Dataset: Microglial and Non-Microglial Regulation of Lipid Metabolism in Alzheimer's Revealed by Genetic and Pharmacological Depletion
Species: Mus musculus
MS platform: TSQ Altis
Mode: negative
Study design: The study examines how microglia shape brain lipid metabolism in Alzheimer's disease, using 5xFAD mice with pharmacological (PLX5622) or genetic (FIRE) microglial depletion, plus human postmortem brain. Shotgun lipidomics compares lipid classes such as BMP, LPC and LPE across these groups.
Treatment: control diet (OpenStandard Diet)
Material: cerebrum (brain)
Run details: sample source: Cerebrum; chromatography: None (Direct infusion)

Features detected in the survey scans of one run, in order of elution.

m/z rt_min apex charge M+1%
759.7 0.04 9.0e4 - -
512.9 0.04 6.6e4 - -
942.7 0.04 6.6e4 - -
894.8 0.04 6.6e4 - -
895.6 0.04 6.0e4 - -
867.9 0.04 5.4e4 - -
642.3 0.04 5.4e4 - -
663.2 0.05 6.7e4 - -
641.4 0.05 5.4e4 - -
913.5 0.05 3.6e4 - -
928.0 0.05 3.4e4 - -
901.8 0.05 3.3e4 - -
972.1 0.05 3.2e4 - -
694.5 0.06 1.7e5 - -
692.5 0.06 1.4e5 - -
689.5 0.06 7.8e4 - -
685.0 0.06 7.3e4 - -
640.1 0.06 6.2e4 - -
732.6 0.06 6.1e4 - -
908.8 0.06 5.6e4 - -
993.5 0.06 4.6e4 - -
899.9 0.06 2.3e4 - -
687.5 0.07 2.1e5 - -
618.9 0.07 9.7e4 - -
856.5 0.07 9.4e4 - -
661.3 0.07 7.8e4 - -
831.2 0.07 7.6e4 - -
690.6 0.07 7.1e4 - -
813.2 0.07 6.4e4 - -
659.9 0.07 4.5e4 - -
989.0 0.07 4.0e4 - -
974.2 0.07 2.8e4 - -
730.1 0.08 6.3e4 - -
903.7 0.08 6.2e4 - -
923.4 0.08 5.3e4 - -
892.3 0.08 5.1e4 - -
956.4 0.08 5.1e4 - -
881.2 0.08 4.4e4 - -
572.2 0.08 4.3e4 - -
591.9 0.08 4.2e4 - -
935.0 0.08 3.7e4 - -
850.6 0.08 1.5e5 - -
819.7 0.08 1.2e5 - -
717.7 0.08 1.0e5 - -
853.5 0.08 9.4e4 - -
828.4 0.08 8.5e4 - -
815.6 0.08 7.0e4 - -
939.4 0.08 6.2e4 1 95
959.0 0.08 5.2e4 - -
630.5 0.08 5.1e4 - -
967.9 0.08 4.7e4 - -
941.2 0.08 4.4e4 - -
719.1 0.09 8.5e4 - -
500.3 0.09 7.9e4 - -
636.2 0.09 7.0e4 - -
619.8 0.09 5.7e4 - -
801.9 0.09 5.1e4 - -
905.5 0.09 4.9e4 - -
979.9 0.09 4.5e4 - -
609.4 0.09 4.5e4 - -
994.3 0.09 4.2e4 - -
958.1 0.09 3.4e4 - -
600.9 0.10 1.1e5 - -
553.3 0.10 9.8e4 - -
743.2 0.10 8.3e4 - -
606.0 0.10 5.6e4 - -
651.8 0.10 5.4e4 - -
999.2 0.10 5.4e4 - -
509.4 0.10 2.9e4 - -
715.1 0.11 1.1e5 - -
798.6 0.11 9.7e4 - -
737.9 0.11 9.0e4 - -
655.5 0.11 7.9e4 - -
819.3 0.11 7.4e4 - -
580.3 0.11 7.3e4 - -
843.3 0.11 7.2e4 - -
918.3 0.11 5.5e4 - -
612.1 0.11 4.6e4 - -
582.0 0.11 4.3e4 - -
827.9 0.11 4.3e4 - -
876.0 0.11 3.6e4 - -
753.6 0.12 1.3e5 - -
721.6 0.12 1.0e5 - -
644.6 0.12 1.0e5 - -
831.7 0.12 8.6e4 - -
604.6 0.12 7.1e4 - -
698.8 0.12 6.8e4 - -
536.3 0.12 6.7e4 - -
662.2 0.12 6.4e4 - -
929.6 0.12 6.3e4 - -
874.3 0.12 5.8e4 - -
996.5 0.12 5.2e4 1 89
922.0 0.12 5.2e4 - -
505.5 0.12 5.0e4 - -
908.4 0.12 4.6e4 - -
866.3 0.13 1.2e5 - -
784.6 0.13 1.2e5 - -
725.4 0.13 9.3e4 - -
830.6 0.13 9.1e4 - -
734.2 0.13 9.0e4 - -
904.9 0.13 7.8e4 - -
714.6 0.13 6.9e4 - -
704.0 0.13 6.3e4 - -
621.1 0.13 6.1e4 - -
653.8 0.13 6.0e4 - -
638.3 0.13 5.8e4 - -
637.0 0.13 5.7e4 - -
987.0 0.13 5.4e4 - -
622.0 0.13 5.0e4 - -
783.9 0.13 4.9e4 - -
942.7 0.13 4.1e4 - -
527.9 0.13 4.1e4 - -
916.0 0.13 3.3e4 - -
878.9 0.13 1.2e5 - -
653.1 0.13 7.3e4 - -
912.1 0.13 6.3e4 - -
907.9 0.13 4.5e4 - -
950.9 0.13 3.9e4 - -
597.4 0.13 3.8e4 - -
726.1 0.14 1.5e5 - -
859.5 0.14 8.4e4 - -
646.6 0.14 7.2e4 - -
902.2 0.14 5.8e4 - -
705.4 0.14 5.2e4 - -
952.3 0.14 3.6e4 - -
875.6 0.15 9.5e4 - -
878.2 0.15 9.4e4 - -
514.5 0.15 7.6e4 - -
733.2 0.15 7.2e4 - -
645.3 0.15 7.0e4 - -
630.1 0.15 6.6e4 - -
935.8 0.15 6.4e4 - -
637.6 0.15 6.3e4 - -
671.5 0.15 6.1e4 - -
820.2 0.15 5.4e4 - -
914.9 0.15 5.0e4 - -
940.3 0.15 4.3e4 - -
990.7 0.15 4.3e4 - -
894.5 0.16 1.7e5 - -
727.6 0.16 1.2e5 - -
833.7 0.16 1.1e5 - -
893.5 0.16 1.0e5 - -
852.7 0.16 1.0e5 - -
647.5 0.16 9.3e4 - -
691.4 0.16 8.3e4 - -
881.7 0.16 8.2e4 - -
895.8 0.16 7.8e4 - -
811.8 0.16 7.6e4 - -
910.6 0.16 7.4e4 - -
953.2 0.16 7.4e4 - -
960.4 0.16 7.3e4 - -
596.9 0.16 7.0e4 - -
676.9 0.16 6.2e4 - -
677.6 0.16 6.2e4 - -
874.9 0.16 6.1e4 - -
926.0 0.16 5.3e4 - -
945.7 0.16 4.7e4 - -
534.1 0.16 3.6e4 - -
992.3 0.16 3.5e4 - -
719.4 0.17 9.9e4 - -
814.2 0.17 9.9e4 - -
731.1 0.17 9.4e4 - -
690.5 0.17 8.7e4 - -
721.8 0.17 8.0e4 - -
578.2 0.17 7.6e4 - -
733.9 0.17 7.5e4 - -
570.5 0.17 6.9e4 - -
925.3 0.17 6.8e4 - -
911.0 0.17 6.5e4 - -
829.9 0.17 6.5e4 - -
631.7 0.17 5.7e4 - -
909.7 0.17 5.0e4 - -
946.2 0.17 4.6e4 - -
839.6 0.18 1.1e5 - -
827.0 0.18 1.1e5 - -
749.1 0.18 9.3e4 - -
662.5 0.18 8.3e4 - -
615.8 0.18 7.9e4 - -
984.1 0.18 7.6e4 - -
673.8 0.18 7.6e4 - -
706.9 0.18 7.0e4 - -
661.1 0.18 6.4e4 - -
610.6 0.18 6.1e4 - -
856.8 0.18 6.1e4 - -
606.4 0.18 5.7e4 - -
942.3 0.18 5.5e4 - -
954.5 0.18 5.3e4 1 95
608.2 0.18 4.5e4 - -
977.7 0.18 4.3e4 - -
576.7 0.18 1.7e5 - -
770.2 0.18 1.2e5 - -
667.7 0.18 1.2e5 - -
730.1 0.18 1.0e5 - -
592.9 0.18 9.4e4 - -
671.9 0.18 9.2e4 - -
503.8 0.18 9.1e4 - -
896.5 0.18 8.8e4 1 68
737.1 0.18 8.4e4 - -
683.6 0.18 8.1e4 - -
739.3 0.18 7.7e4 - -
757.2 0.18 7.7e4 - -
619.5 0.18 7.5e4 - -
919.6 0.18 7.5e4 - -
976.3 0.18 6.6e4 - -
959.5 0.18 6.0e4 - -
620.3 0.18 5.8e4 - -
972.6 0.18 5.7e4 - -
895.6 0.18 5.5e4 - -
996.3 0.18 5.2e4 - -
958.5 0.18 5.0e4 - -
992.0 0.18 4.4e4 - -
772.3 0.19 1.6e5 - -
679.7 0.19 1.4e5 - -
688.4 0.19 1.3e5 - -
851.4 0.19 1.0e5 - -
654.4 0.19 9.5e4 - -
589.0 0.19 7.8e4 - -
676.4 0.19 7.7e4 - -
665.9 0.19 7.5e4 - -
631.3 0.19 6.7e4 - -
514.0 0.19 6.0e4 - -
633.0 0.19 6.0e4 - -
975.7 0.19 5.7e4 - -
641.1 0.19 5.5e4 - -
963.8 0.19 5.3e4 - -
946.9 0.19 4.6e4 - -
931.7 0.19 4.5e4 - -
517.7 0.20 1.5e5 - -
775.4 0.20 1.3e5 - -
681.3 0.20 1.1e5 - -
500.3 0.20 1.1e5 - -
523.9 0.20 1.0e5 - -
880.5 0.20 9.6e4 - -
920.4 0.20 9.5e4 - -
723.1 0.20 8.8e4 - -
666.8 0.20 7.7e4 - -
699.5 0.20 7.5e4 - -
704.3 0.20 7.1e4 - -
980.4 0.20 6.9e4 - -
661.9 0.20 6.2e4 - -
968.1 0.20 6.1e4 1 42
635.4 0.20 5.6e4 - -
651.3 0.21 1.0e5 - -
825.7 0.21 9.0e4 - -
507.9 0.21 8.8e4 - -
532.5 0.21 8.7e4 - -
697.9 0.21 8.5e4 - -
741.5 0.21 8.4e4 - -
644.9 0.21 8.0e4 - -
505.7 0.21 7.9e4 - -
617.7 0.21 7.6e4 - -
812.2 0.21 7.4e4 - -
861.4 0.21 7.3e4 - -
660.1 0.21 7.2e4 - -
655.5 0.21 6.9e4 - -
872.9 0.21 6.7e4 - -
713.0 0.21 6.4e4 - -
971.3 0.21 5.1e4 - -
977.0 0.21 5.0e4 - -
735.0 0.22 1.3e5 - -
654.8 0.22 1.2e5 - -
800.6 0.22 9.9e4 1 79
697.4 0.22 9.3e4 - -
672.4 0.22 8.4e4 - -
618.5 0.22 7.9e4 - -
662.9 0.22 7.4e4 - -
595.5 0.22 7.4e4 - -
854.4 0.22 6.1e4 - -
898.5 0.22 6.1e4 - -
931.1 0.22 4.9e4 - -
594.4 0.22 4.2e4 - -
742.7 0.23 1.4e5 1 64
752.0 0.23 1.4e5 - -
656.3 0.23 1.1e5 - -
802.8 0.23 8.7e4 - -
933.4 0.23 8.5e4 - -
873.6 0.23 7.5e4 - -
995.7 0.23 7.4e4 - -
717.2 0.23 6.7e4 - -
589.7 0.23 6.7e4 - -
966.5 0.23 5.7e4 - -
613.7 0.23 5.6e4 - -
636.3 0.23 5.5e4 - -
987.6 0.23 5.0e4 - -
915.3 0.23 4.1e4 - -
953.4 0.23 3.8e4 - -
724.4 0.23 1.2e5 - -
652.7 0.23 1.0e5 - -
619.8 0.23 9.9e4 - -
715.7 0.23 9.9e4 - -
649.6 0.23 9.7e4 - -
641.6 0.23 9.1e4 - -
675.9 0.23 8.3e4 - -
632.4 0.23 8.1e4 - -
939.8 0.23 7.4e4 - -
909.7 0.23 5.5e4 - -
970.6 0.23 5.4e4 - -
902.9 0.23 4.9e4 - -
722.2 0.24 1.2e5 - -
711.5 0.24 1.2e5 - -
701.0 0.24 1.1e5 - -
809.6 0.24 1.1e5 - -
598.7 0.24 1.1e5 - -
850.0 0.24 9.5e4 - -
831.9 0.24 9.0e4 - -
874.6 0.24 8.4e4 - -
666.2 0.24 8.0e4 - -
958.2 0.24 7.9e4 - -
917.3 0.24 7.7e4 - -
783.6 0.24 7.7e4 - -
634.8 0.24 7.5e4 - -
961.5 0.24 6.9e4 - -
997.6 0.24 6.2e4 - -
652.2 0.24 5.3e4 - -
999.3 0.24 4.9e4 - -
948.3 0.24 4.3e4 - -
990.2 0.24 4.3e4 - -
565.3 0.25 1.5e5 - -
668.1 0.25 1.3e5 - -
685.4 0.25 1.3e5 - -
799.7 0.25 1.1e5 - -
723.6 0.25 1.0e5 - -
763.0 0.25 1.0e5 - -
643.8 0.25 9.0e4 - -
811.4 0.25 8.8e4 - -
937.3 0.25 8.3e4 - -
721.2 0.25 7.9e4 - -
692.8 0.25 7.9e4 - -
601.5 0.25 7.8e4 - -
690.1 0.25 7.8e4 - -
647.0 0.25 7.3e4 - -
617.3 0.25 7.2e4 - -
903.6 0.25 6.8e4 - -
977.6 0.25 4.9e4 - -
971.1 0.25 4.9e4 - -
698.7 0.26 1.4e5 - -
729.6 0.26 1.4e5 - -
688.6 0.26 1.0e5 - -
626.7 0.26 9.7e4 - -
784.5 0.26 9.0e4 - -
915.7 0.26 8.9e4 - -
625.4 0.26 8.7e4 - -
662.3 0.26 8.6e4 - -
986.2 0.26 8.3e4 - -
734.3 0.26 7.5e4 - -
527.7 0.26 7.5e4 - -
944.5 0.26 6.7e4 - -
623.7 0.26 6.7e4 - -
650.3 0.26 6.1e4 - -
940.7 0.26 6.0e4 - -
925.5 0.26 5.9e4 - -
914.6 0.26 5.8e4 - -
939.1 0.26 5.6e4 - -
963.4 0.26 5.2e4 - -
909.2 0.26 4.6e4 - -
586.7 0.27 1.3e5 - -
577.7 0.27 1.2e5 - -
689.6 0.27 1.1e5 - -
627.7 0.27 1.0e5 - -
610.9 0.27 9.7e4 - -
591.9 0.27 9.1e4 - -
684.1 0.27 8.9e4 - -
707.4 0.27 8.8e4 - -
831.2 0.27 8.3e4 - -
705.9 0.27 7.8e4 - -
645.7 0.27 7.7e4 - -
758.5 0.27 7.3e4 - -
653.9 0.27 7.1e4 - -
964.5 0.27 5.7e4 - -
930.2 0.27 5.6e4 - -
919.2 0.27 5.5e4 - -
949.2 0.27 5.4e4 - -
998.0 0.27 4.5e4 - -
566.0 0.28 1.3e5 - -
833.9 0.28 1.2e5 - -
852.6 0.28 1.1e5 - -
855.4 0.28 9.6e4 - -
981.7 0.28 9.5e4 - -
621.9 0.28 8.9e4 - -
983.6 0.28 8.8e4 - -
696.0 0.28 8.5e4 - -
826.5 0.28 7.9e4 - -
691.0 0.28 7.7e4 - -
854.0 0.28 7.6e4 - -
894.3 0.28 7.0e4 - -
942.3 0.28 6.5e4 - -
974.8 0.28 6.1e4 - -
898.2 0.28 4.5e4 - -
968.4 0.28 4.5e4 - -
792.8 0.28 1.6e5 - -
857.4 0.28 1.4e5 - -
842.6 0.28 1.2e5 - -
629.3 0.28 8.2e4 - -
513.7 0.28 7.9e4 - -
589.6 0.28 7.5e4 - -
631.3 0.28 7.5e4 - -
981.2 0.28 7.1e4 - -
593.9 0.28 6.5e4 - -
605.1 0.28 6.4e4 - -
940.3 0.28 6.3e4 - -
